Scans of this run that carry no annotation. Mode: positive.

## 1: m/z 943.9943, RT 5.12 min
424.8567:0.117|424.9881:0.086|458.8492:0.092|491.1687:0.095|601.2288:0.089|722.6580:0.111|733.6511:0.089|735.7507:0.121|922.0071:0.102|943.9970:1.000

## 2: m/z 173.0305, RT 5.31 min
131.9993:0.134|142.0466:0.149|143.9954:0.072|145.9912:0.094|148.0089:0.072|149.9421:0.083|150.0135:1.000|152.0303:0.116|161.0403:0.091|170.0441:0.199

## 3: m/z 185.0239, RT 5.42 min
84.9569:0.405|142.9643:0.367|143.0344:0.468|143.9854:0.405|147.0417:0.405|161.0348:0.570|161.0715:0.367|170.0398:1.000|173.0459:0.418|179.0547:0.633

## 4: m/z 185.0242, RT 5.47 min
84.9589:0.277|145.0328:0.241|152.0280:0.219|160.9768:0.343|161.0379:1.000|170.0420:0.380|174.9829:0.503|175.9541:0.226|178.9922:0.204|179.0473:0.336

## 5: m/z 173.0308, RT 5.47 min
92.9478:0.091|104.0093:0.103|114.9704:0.099|132.0041:0.194|143.0306:0.147|148.0176:0.143|149.9304:0.103|150.0156:1.000|150.0822:0.091|170.0465:0.155

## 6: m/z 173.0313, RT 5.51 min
99.0000:0.099|122.0222:0.111|129.0667:0.079|140.0320:0.171|150.0152:1.000|151.0136:0.099|156.9608:0.175|161.0375:0.127|170.0390:0.329|173.0331:0.111

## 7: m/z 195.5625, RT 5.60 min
116.9717:0.175|133.0433:0.145|135.0454:0.265|147.0342:0.145|157.0796:0.199|161.0367:0.458|170.0421:1.000|179.0491:0.693|182.0479:0.536|193.0588:0.482

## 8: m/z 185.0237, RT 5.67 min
133.0433:0.161|133.9813:0.417|144.9887:0.208|152.9555:0.161|161.0357:0.286|161.1914:0.161|161.9697:0.240|163.9659:0.156|170.0427:1.000|179.0487:0.177

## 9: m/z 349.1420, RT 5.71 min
118.0005:0.161|161.0405:0.161|231.0487:0.128|238.9901:0.142|250.9090:0.110|258.8991:0.115|290.8862:0.165|324.8997:0.128|330.8906:0.128|349.1413:1.000

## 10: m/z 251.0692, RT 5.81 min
157.0655:0.103|182.9993:0.103|202.9364:0.090|229.9929:0.093|232.1247:0.140|232.9377:0.083|234.9529:0.150|239.0250:0.090|241.1154:0.087|251.0702:1.000

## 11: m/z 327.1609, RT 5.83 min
160.0575:0.108|199.0459:0.095|239.0718:0.299|255.0666:0.113|259.1663:0.095|271.0951:0.469|285.1123:0.330|297.1157:0.126|304.9960:0.098|327.1628:1.000

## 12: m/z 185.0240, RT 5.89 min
119.9588:0.123|142.9846:0.311|149.9776:0.123|152.0324:0.375|156.0456:0.149|161.0369:0.128|170.0415:1.000|172.9675:0.277|180.0159:0.174|182.0525:0.230

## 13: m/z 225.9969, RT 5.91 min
131.9967:0.377|153.0630:0.390|175.0415:0.455|177.9642:0.520|183.1732:0.442|184.9727:1.000|187.0367:0.351|199.0890:0.442|213.0560:0.779|214.0689:0.559

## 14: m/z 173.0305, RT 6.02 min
131.0124:0.124|132.0035:0.219|134.0496:0.174|148.0213:0.214|150.0158:1.000|155.1006:0.104|166.9840:0.159|173.0292:0.159

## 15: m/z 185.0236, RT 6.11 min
140.9996:0.433|152.0346:0.600|159.9732:0.322|161.0392:0.378|167.1463:0.378|170.0427:1.000|172.9705:0.678|176.0493:0.444|179.0434:0.355|182.0530:0.522

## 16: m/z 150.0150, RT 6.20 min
80.9526:0.146|122.0212:0.132|132.0027:0.155|135.9457:0.082|146.9780:0.114|150.0133:1.000

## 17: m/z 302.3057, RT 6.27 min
106.0854:0.046|183.0399:0.040|194.9104:0.044|221.9262:0.047|229.0603:0.040|233.0851:0.039|260.9237:0.060|279.9260:0.040|290.0891:0.043|302.3088:1.000

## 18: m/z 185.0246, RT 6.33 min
125.9733:0.239|133.9810:0.558|144.0463:0.248|152.1859:0.354|157.0648:0.239|168.0584:0.248|170.0390:0.301|172.9643:0.292|179.0509:1.000|182.0481:0.690

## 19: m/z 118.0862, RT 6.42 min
96.9957:0.081|118.0878:1.000

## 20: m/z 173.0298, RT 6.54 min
122.0122:0.083|131.9300:0.185|132.0031:0.301|138.9423:0.120|149.9819:0.093|150.0153:1.000|150.9055:0.250|153.9600:0.088|161.0354:0.111|170.0453:0.130

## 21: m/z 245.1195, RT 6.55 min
118.9914:0.141|167.0539:0.210|169.0627:0.181|188.0780:0.210|189.0497:0.219|216.0702:0.161|224.8345:0.181|226.1763:0.156|241.9437:0.156|245.1197:1.000

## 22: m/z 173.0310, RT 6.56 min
122.0197:0.187|132.0071:0.105|143.9945:0.196|149.9366:0.073|150.0132:1.000|155.0870:0.073|156.0640:0.105|162.0073:0.078|168.0565:0.087|170.0434:0.160

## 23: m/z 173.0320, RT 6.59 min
84.9610:0.085|91.0639:0.182|131.9309:0.097|132.0037:0.085|132.9554:0.178|133.0407:0.148|150.0126:1.000|156.9605:0.225|159.0959:0.085|170.0459:0.097

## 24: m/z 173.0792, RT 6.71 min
88.0166:0.097|96.9421:0.127|109.1003:0.108|124.0559:0.078|132.0054:0.190|150.0137:1.000|157.0698:0.086|161.0354:0.090|170.0459:0.187|173.0780:0.313

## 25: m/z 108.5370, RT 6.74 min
87.0040:1.000|96.0099:0.383

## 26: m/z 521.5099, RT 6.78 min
204.1958:0.167|260.1103:0.171|315.0746:0.192|395.4829:0.392|445.4946:0.224|498.4958:1.000|498.9924:0.249|507.4984:0.608|507.9891:0.237|508.5150:0.310

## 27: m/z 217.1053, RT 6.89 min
105.0309:0.203|152.0339:0.108|166.9457:0.130|170.0463:0.152|179.0486:0.232|182.0493:0.200|193.0572:1.000|195.9454:0.102|205.0451:0.162|217.1029:0.241

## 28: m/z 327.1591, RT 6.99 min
115.0083:0.098|239.0716:0.105|241.0534:0.096|255.0632:0.086|259.0140:0.084|270.9346:0.086|271.1003:0.171|300.0666:0.086|301.8999:0.091|327.1639:1.000

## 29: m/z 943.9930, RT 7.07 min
187.0835:0.114|677.7865:0.089|684.6512:0.094|703.6685:0.100|732.9803:0.081|763.7259:0.139|807.2776:0.106|832.9742:0.078|869.6587:0.103|943.9944:1.000

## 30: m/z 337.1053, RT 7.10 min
159.0826:0.056|227.8467:0.063|251.0542:0.056|308.9105:0.137|329.1630:0.067|330.0760:0.067|330.9243:0.067|333.0875:0.063|334.0472:0.059|337.1045:1.000

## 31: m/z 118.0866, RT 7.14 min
76.9257:0.090|118.0849:1.000

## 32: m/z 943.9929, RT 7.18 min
243.0669:0.082|454.0294:0.091|569.7453:0.085|604.7128:0.139|631.1512:0.082|696.9169:0.102|709.7728:0.091|765.2228:0.074|783.7164:0.102|943.9911:1.000

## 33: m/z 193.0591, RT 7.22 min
108.0448:0.170|146.0343:0.192|161.0394:0.394|163.9717:0.266|168.9414:0.266|170.0425:1.000|170.0739:0.372|175.0483:0.309|193.0630:0.553

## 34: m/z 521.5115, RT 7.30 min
158.8069:0.149|347.3112:0.144|358.8481:0.144|395.4790:0.163|454.8276:0.153|498.4951:0.619|499.0021:0.277|507.4955:1.000|508.0100:0.153|516.4931:0.168

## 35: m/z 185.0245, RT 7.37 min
84.9593:0.205|152.0325:0.111|161.0356:0.346|162.0070:0.107|170.0404:1.000|172.0305:0.120|174.0006:0.111|178.9861:0.137|179.0501:0.461|182.0546:0.295

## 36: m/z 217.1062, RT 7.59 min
152.0329:0.284|161.0350:0.211|168.0519:0.177|179.0460:0.245|182.0542:0.196|184.0541:0.206|193.0586:1.000|205.0703:0.314|215.0219:0.186|217.1045:0.706

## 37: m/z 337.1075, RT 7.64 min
240.9317:0.118|291.9120:0.202|295.9632:0.118|308.9016:0.145|308.9814:0.110|312.9323:0.122|317.9330:0.129|318.8957:0.163|333.9618:0.133|337.1062:1.000

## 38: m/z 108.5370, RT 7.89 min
89.5086:0.122|98.5148:1.000

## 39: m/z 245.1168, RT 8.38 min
131.0512:0.379|150.1530:0.175|189.0527:1.000|199.1408:0.184|201.0626:0.170|208.8975:0.160|221.1454:0.160|221.9284:0.155|229.0881:0.311|245.1202:0.733

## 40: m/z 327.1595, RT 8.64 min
211.0800:0.143|229.0828:0.113|239.0630:0.136|244.9117:0.113|259.0695:0.132|271.0988:0.177|281.0909:0.125|285.1090:0.649|297.1054:0.245|327.1622:1.000

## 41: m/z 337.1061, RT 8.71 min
268.9093:0.081|283.0568:0.100|288.8884:0.081|290.8970:0.106|295.9567:0.081|301.9037:0.103|304.8864:0.111|323.8678:0.122|335.2500:0.097|337.1039:1.000

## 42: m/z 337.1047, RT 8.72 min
147.0321:0.064|270.8637:0.072|272.8851:0.067|281.0713:0.083|288.9060:0.067|315.3686:0.126|330.6740:0.128|330.9123:0.070|335.1923:0.088|337.1070:1.000

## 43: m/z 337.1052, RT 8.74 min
180.0942:0.067|225.9462:0.061|254.9111:0.065|270.8958:0.065|299.9996:0.063|308.3829:0.065|308.9086:0.129|311.1397:0.079|317.1870:0.059|337.1087:1.000

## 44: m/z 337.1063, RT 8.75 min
234.9015:1.000|240.9950:0.595|250.9335:0.595|280.9188:0.568|286.9872:0.595|289.9029:0.730|291.8782:0.649|308.8968:0.676|328.9296:0.622|329.8907:0.676

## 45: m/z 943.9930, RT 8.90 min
369.1805:0.099|379.0396:0.092|563.7615:0.116|584.1958:0.103|681.2120:0.127|689.3840:0.116|691.6329:0.096|776.6803:0.096|835.8670:0.096|943.9847:1.000

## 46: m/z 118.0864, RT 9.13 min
76.9374:0.055|118.0865:1.000

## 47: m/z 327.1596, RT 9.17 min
167.0829:0.075|198.1084:0.097|241.0557:0.111|248.9479:0.075|253.0878:0.090|271.0987:0.121|272.8452:0.075|280.9349:0.097|285.1124:0.085|327.1630:1.000

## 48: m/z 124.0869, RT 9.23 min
79.0182:0.106|84.9582:0.141|89.8929:0.041|102.9712:0.067|115.9663:0.082|124.0853:1.000

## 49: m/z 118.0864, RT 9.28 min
106.5185:0.053|118.0866:1.000

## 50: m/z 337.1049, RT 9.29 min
194.9099:0.055|238.9919:0.043|265.1425:0.095|269.9303:0.045|270.9275:0.071|296.3354:0.050|308.9055:0.152|316.9852:0.050|322.0427:0.057|337.1079:1.000

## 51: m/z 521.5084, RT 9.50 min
344.8384:0.140|354.8840:0.127|363.2750:0.145|368.3532:0.136|451.4909:0.131|466.4427:0.127|498.4977:0.416|507.5028:1.000|510.0029:0.177|519.0460:0.186

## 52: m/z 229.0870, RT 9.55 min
143.0463:0.031|159.0471:0.102|161.9962:0.043|175.0369:0.163|182.9335:0.036|187.0354:0.050|188.0915:0.030|204.9691:0.041|221.9328:0.036|229.0884:1.000

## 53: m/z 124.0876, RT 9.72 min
79.0180:0.043|83.0597:0.045|84.9571:0.055|100.0330:0.053|109.0393:0.046|115.9625:0.045|120.0322:0.045|122.0479:0.023|124.0884:1.000

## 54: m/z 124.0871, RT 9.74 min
83.0645:0.061|84.9593:0.137|88.0227:0.048|97.0779:0.032|111.8992:0.038|115.9646:0.077|122.0039:0.030|124.0853:1.000

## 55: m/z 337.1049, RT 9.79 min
192.9711:0.062|247.1341:0.105|266.0739:0.080|287.8942:0.109|296.9083:0.091|299.3616:0.084|301.0135:0.095|309.8869:0.095|320.9343:0.084|337.1048:1.000

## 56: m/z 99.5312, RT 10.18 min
88.0208:0.933|90.5282:0.766|97.0090:1.000|97.0278:0.433|97.5110:0.383|99.5317:0.533

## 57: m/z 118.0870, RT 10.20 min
105.0262:0.128|118.0878:1.000

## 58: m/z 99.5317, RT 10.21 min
88.0118:0.342|97.0123:1.000|99.5282:0.817

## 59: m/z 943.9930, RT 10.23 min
224.9629:0.121|518.7904:0.140|603.2386:0.116|787.4971:0.186|805.2414:0.126|812.6749:0.172|816.5425:0.126|868.6500:0.144|926.3221:0.153|943.9941:1.000

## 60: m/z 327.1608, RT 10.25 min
211.0798:0.099|228.8964:0.075|253.0871:0.127|255.0667:0.093|259.0966:0.086|261.9004:0.125|271.1023:0.216|285.1100:0.088|322.8919:0.106|327.1625:1.000

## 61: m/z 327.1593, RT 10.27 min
170.9646:0.153|192.8760:0.140|213.8988:0.123|239.0725:0.217|255.0762:0.179|271.1008:0.200|284.2946:0.166|285.1012:0.208|304.0873:0.145|327.1634:1.000

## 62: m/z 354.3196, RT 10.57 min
107.0512:0.113|111.0635:0.113|128.0946:0.109|131.0848:0.156|216.9107:0.151|226.0919:0.109|297.9033:0.123|331.3002:1.000|332.3230:0.198|354.3212:0.297

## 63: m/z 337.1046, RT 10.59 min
96.0918:0.065|210.9264:0.061|249.9096:0.071|292.8565:0.099|309.8572:0.078|314.6843:0.139|324.9055:0.085|331.8922:0.065|333.8631:0.065|337.0997:1.000

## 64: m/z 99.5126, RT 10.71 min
87.0038:0.230|88.0061:0.238|88.0217:0.238|97.0100:1.000|98.0105:0.262

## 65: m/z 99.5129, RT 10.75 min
92.9416:0.076|96.0109:0.162|97.0099:1.000

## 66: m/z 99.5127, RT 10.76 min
88.0043:1.000|91.0334:0.195|97.0086:0.630|98.0080:0.396

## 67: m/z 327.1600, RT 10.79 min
203.0362:0.223|233.8944:0.193|243.8834:0.302|255.0670:0.193|261.8976:0.356|279.9091:0.381|285.1176:0.218|297.1075:0.188|311.3707:0.168|327.1622:1.000

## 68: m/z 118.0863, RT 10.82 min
114.0203:0.155|114.9425:0.099|118.0881:1.000

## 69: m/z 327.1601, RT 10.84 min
211.0783:0.129|213.0540:0.125|253.0867:0.129|261.8958:0.211|271.0977:0.265|279.9012:0.272|285.1190:0.197|297.1225:0.186|311.0598:0.129|327.1624:1.000

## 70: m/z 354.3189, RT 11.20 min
93.0392:0.118|95.0159:0.135|147.0858:0.209|157.9561:0.135|237.0239:0.112|313.3024:0.240|331.3112:0.912|332.3073:0.378|349.3122:0.155|354.3233:1.000

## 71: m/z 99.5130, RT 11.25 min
82.0070:0.245|88.0054:0.691|96.9147:0.170|97.0110:1.000|98.0075:0.596

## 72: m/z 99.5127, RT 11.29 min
97.0112:0.656|97.5119:1.000|98.0070:0.333|99.5151:0.208

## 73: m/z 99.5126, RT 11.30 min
88.0045:1.000|88.0229:0.263|89.0032:0.232|92.9482:0.172|97.0115:0.687|97.0289:0.242

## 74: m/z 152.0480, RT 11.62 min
109.0746:0.074|110.0747:0.102|118.0552:0.090|120.0250:0.123|127.0514:0.107|128.0231:0.078|133.9260:0.188|136.0722:0.045|152.0491:1.000

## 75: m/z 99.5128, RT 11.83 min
88.0032:0.792|88.0236:0.364|97.0089:1.000

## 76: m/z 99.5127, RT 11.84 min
80.4977:0.214|88.0065:0.138|97.0094:1.000|97.0284:0.128|99.5129:0.306

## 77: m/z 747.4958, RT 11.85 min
81.0684:0.160|148.9973:0.392|184.0751:0.139|576.4954:0.191|577.5027:0.139|604.5270:0.139|620.4761:0.160|621.4918:0.198|745.4826:0.340|747.4921:1.000

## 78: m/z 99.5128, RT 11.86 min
78.9987:0.359|88.0068:0.717|89.0021:0.283|97.0108:1.000|97.8602:0.293|98.0078:0.250

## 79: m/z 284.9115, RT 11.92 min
116.9722:0.219|210.8801:0.224|228.8956:0.219|233.8976:0.324|238.8643:0.186|251.9119:0.291|261.8933:1.000|263.8898:0.424|279.9034:0.600|281.8993:0.295

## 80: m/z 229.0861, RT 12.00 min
118.9722:0.055|129.9695:0.059|142.0748:0.049|148.1059:0.049|161.0715:0.052|175.0397:0.072|177.9587:0.049|181.9764:0.120|188.9864:0.062|229.0883:1.000

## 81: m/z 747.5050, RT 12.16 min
148.9977:0.735|266.2567:0.131|573.5050:0.117|575.4901:0.383|597.4818:0.117|599.5051:0.159|621.4849:0.277|745.4329:0.162|745.4779:0.402|747.4996:1.000

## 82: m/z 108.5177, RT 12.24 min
93.9382:0.559|98.0068:1.000|98.0718:0.186|106.0160:0.729

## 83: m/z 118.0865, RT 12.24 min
76.9327:0.155|118.0870:1.000

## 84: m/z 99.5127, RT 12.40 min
88.0070:0.363|97.0103:0.298|98.0100:0.250|99.5121:1.000

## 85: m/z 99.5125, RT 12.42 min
74.9364:0.158|88.0027:0.131|91.0094:0.113|92.9507:0.104|97.0109:1.000|98.0080:0.329

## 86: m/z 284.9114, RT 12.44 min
212.8826:0.215|220.8677:0.200|233.9000:0.442|238.8810:0.164|251.9141:0.167|256.8900:0.200|261.8972:1.000|263.8861:0.188|279.9059:0.809|281.9059:0.230

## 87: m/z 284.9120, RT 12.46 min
210.8828:0.201|216.9224:0.171|233.8999:0.363|243.8755:0.183|251.9127:0.324|256.8891:0.237|258.8786:0.153|261.8950:1.000|279.9034:0.556|281.8977:0.216

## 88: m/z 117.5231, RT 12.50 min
76.9350:0.759|77.9248:0.621|94.9477:1.000|104.9423:0.690

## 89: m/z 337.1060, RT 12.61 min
137.1277:0.099|183.0336:0.087|190.0685:0.087|198.8653:0.087|247.0837:0.103|249.0049:0.087|296.9041:0.111|298.9953:0.087|314.8759:0.119|337.1047:1.000

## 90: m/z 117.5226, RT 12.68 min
76.9326:1.000|90.0359:0.458|92.9472:0.458|93.9545:0.479|104.9367:0.396|112.9478:0.479

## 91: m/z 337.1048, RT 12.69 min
124.0416:0.090|152.0126:0.105|167.0656:0.100|170.9163:0.105|196.8595:0.100|233.2491:0.185|290.8477:0.090|295.1564:0.115|307.0929:0.135|337.1020:1.000

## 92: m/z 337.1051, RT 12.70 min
95.0850:0.085|188.9855:0.123|211.9969:0.068|218.0485:0.055|288.8562:0.085|295.8695:0.085|335.2148:0.068|337.1042:1.000

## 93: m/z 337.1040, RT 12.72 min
135.1218:0.118|177.9475:0.142|212.2397:0.093|218.8739:0.127|256.9076:0.098|275.1224:0.118|287.3198:0.098|334.9073:0.108|335.2346:0.132|337.1040:1.000

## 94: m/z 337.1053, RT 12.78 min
82.9455:0.543|109.0951:0.600|112.9957:0.657|136.1095:0.600|139.1515:1.000|174.9870:0.714|199.1937:0.600|271.8468:0.886|288.8611:0.629|313.8838:0.629

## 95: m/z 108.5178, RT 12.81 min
78.9991:0.794|87.0052:1.000|106.0158:0.823

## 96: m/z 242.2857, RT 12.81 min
90.9779:0.076|99.0436:0.081|156.8897:0.139|162.9052:0.148|178.9617:0.072|188.0624:0.099|201.0701:0.126|223.2723:0.099|238.8860:0.076|242.2865:1.000

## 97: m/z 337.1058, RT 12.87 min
175.9420:0.124|184.8874:0.077|199.0345:0.090|200.9765:0.090|263.1249:0.115|311.8757:0.171|318.1613:0.094|319.0720:0.098|329.8904:0.090|337.1061:1.000

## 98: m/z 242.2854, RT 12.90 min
85.1018:0.179|125.0705:0.076|180.9843:0.125|184.8811:0.084|213.1293:0.141|215.1077:0.099|216.0760:0.076|218.0335:0.068|225.1354:0.080|242.2867:1.000

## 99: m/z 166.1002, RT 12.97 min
83.0618:0.137|96.0715:0.143|124.0855:1.000|125.0775:0.181|137.1084:0.121|147.0899:0.137|148.0948:0.093|150.0451:0.154|151.9848:0.115|166.0979:0.874

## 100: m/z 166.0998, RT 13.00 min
95.0594:0.092|108.0441:0.100|109.0729:0.092|120.0825:0.092|123.0935:0.100|124.0875:0.410|125.0846:0.230|126.0655:0.105|149.0670:0.100|166.1002:1.000

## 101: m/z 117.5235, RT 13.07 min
112.9553:0.206|115.9658:1.000

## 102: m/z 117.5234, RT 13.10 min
76.9310:0.818|94.9424:1.000|102.9416:0.682|112.9548:0.955|114.9452:0.500

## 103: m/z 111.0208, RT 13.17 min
79.0004:0.075|88.0033:0.580|97.0099:1.000|98.0068:0.281|99.0093:0.069|101.1355:0.083|106.0148:0.923|107.0121:0.182|109.0186:0.392|111.0189:0.210

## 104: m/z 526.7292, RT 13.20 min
82.9452:0.057|189.0129:0.059|190.9018:1.000|191.9015:0.165|208.9100:0.146|210.9116:0.061|211.9302:0.066|220.0493:0.074|486.5289:0.097|524.5983:0.076

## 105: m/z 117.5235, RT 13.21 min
76.9347:1.000|99.0108:0.837|115.9658:0.814

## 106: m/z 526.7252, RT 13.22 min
80.9489:0.147|184.8886:0.171|188.0348:0.120|188.9081:0.179|190.9008:1.000|208.9113:0.183|209.9141:0.112|357.9993:0.127|418.9956:0.120|438.8913:0.163

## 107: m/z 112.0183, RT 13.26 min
88.0059:0.235|89.0012:0.217|97.0096:1.000|98.0073:0.636|100.0068:0.171|106.0146:0.647|107.0120:0.363|109.0176:0.146|110.0165:0.069|112.0162:0.125

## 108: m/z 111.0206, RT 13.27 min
88.0053:0.571|97.0098:1.000|98.0062:0.412|98.9979:0.071|100.0158:0.199|106.0156:0.650|107.0101:0.102|108.0051:0.084|109.0205:0.429|111.0209:0.195

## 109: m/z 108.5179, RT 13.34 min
99.5127:1.000

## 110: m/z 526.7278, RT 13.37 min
80.9527:0.069|190.9024:1.000|191.9072:0.181|199.1052:0.069|206.9202:0.074|208.9131:0.164|260.0919:0.076|288.8322:0.090|357.1276:0.072|523.5860:0.081

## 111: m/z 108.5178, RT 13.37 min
80.9378:0.869|107.0132:1.000

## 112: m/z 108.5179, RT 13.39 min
93.0567:0.636|108.5192:1.000

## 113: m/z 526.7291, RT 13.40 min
190.9002:1.000|216.1062:0.127|226.9526:0.127|275.0847:0.138|324.9968:0.116|327.1974:0.116|331.1388:0.109|386.1840:0.101|484.8822:0.138|486.1205:0.109

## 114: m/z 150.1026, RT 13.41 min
80.9454:0.600|82.9417:0.425|107.9671:0.350|109.0753:0.500|122.0770:1.000|123.0933:0.400

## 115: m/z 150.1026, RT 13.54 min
107.9656:0.112|108.0800:0.123|109.0329:0.117|109.0499:0.168|109.0695:0.162|110.0694:0.134|110.0854:0.123|123.0920:0.134|124.9712:0.123|150.1042:1.000

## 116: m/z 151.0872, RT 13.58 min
77.9441:0.184|82.9461:0.233|91.0556:0.136|110.0714:0.121|111.0542:0.136|114.0918:0.126|120.0702:0.102|132.0970:0.155|134.0756:0.204|151.0889:1.000

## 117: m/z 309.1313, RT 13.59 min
80.9479:0.157|90.9748:0.223|140.9050:0.236|142.9090:0.162|223.0925:0.231|238.2706:0.166|238.9041:0.214|288.8548:0.127|304.7026:0.179|309.1295:1.000

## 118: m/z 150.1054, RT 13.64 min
80.9454:0.107|108.0529:0.078|116.0724:0.107|123.8844:0.159|124.0844:0.070|135.0697:0.111|150.1055:1.000

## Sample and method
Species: Citrus sinensis
Instrument: maXis 4G
Preparation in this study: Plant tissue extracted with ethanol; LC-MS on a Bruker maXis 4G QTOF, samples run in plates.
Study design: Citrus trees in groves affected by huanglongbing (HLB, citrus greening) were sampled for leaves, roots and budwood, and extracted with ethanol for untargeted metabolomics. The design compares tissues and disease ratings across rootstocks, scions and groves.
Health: Survivor
Genotype: rootstock: Swingle
Material: Roots
Hlb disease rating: 1.5
Strain: Hamlin
Dataset: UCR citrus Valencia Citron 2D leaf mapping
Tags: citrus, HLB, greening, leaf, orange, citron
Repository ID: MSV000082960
